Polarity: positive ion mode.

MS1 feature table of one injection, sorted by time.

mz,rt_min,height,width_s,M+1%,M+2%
270.100,13.40,2.7e1,7,-,-
186.981,13.41,3.4e1,5,-,-
965.542,13.41,1.3e1,5,-,-
291.606,13.41,1.0e1,6,-,-
113.515,13.41,9.1e0,4,-,-
521.221,13.41,8.1e0,5,-,-
141.988,13.42,2.7e1,2,-,-
137.964,13.42,1.4e1,4,-,-
113.963,13.44,2.6e1,4,-,-
536.193,13.44,1.7e1,6,-,-
540.192,13.44,1.6e1,6,-,-
124.960,13.44,8.5e0,9,-,-
505.250,13.45,3.9e1,9,-,-
182.967,13.45,3.7e1,4,-,-
580.193,13.45,8.5e0,6,-,-
163.991,13.45,8.1e0,5,-,-
291.113,13.45,8.1e0,5,-,-
271.095,13.45,1.4e1,3,-,-
144.990,13.45,1.2e1,7,-,-
335.256,13.45,1.2e1,3,-,-
182.193,13.45,9.1e0,12,-,-
509.276,13.45,8.3e0,5,-,-
270.097,13.46,3.2e1,3,38,-
224.986,13.46,8.1e0,5,-,-
154.968,13.48,1.5e1,4,-,-
128.949,13.48,1.1e1,12,-,-
138.980,13.48,1.0e1,5,-,-
241.891,13.49,2.2e1,8,-,-
144.980,13.49,1.1e1,8,-,-
178.988,13.49,7.2e0,4,-,-
337.282,13.50,3.8e1,6,-,-
243.886,13.50,2.7e1,13,-,-
156.990,13.50,1.0e1,5,-,-
140.995,13.51,4.0e1,4,-,-
101.508,13.51,9.1e0,3,-,-
284.913,13.52,1.0e1,3,-,-
101.073,13.53,1.7e1,9,-,-
102.507,13.53,6.1e0,5,-,-
484.273,13.54,1.0e1,6,-,-
473.278,13.54,1.0e1,4,-,-
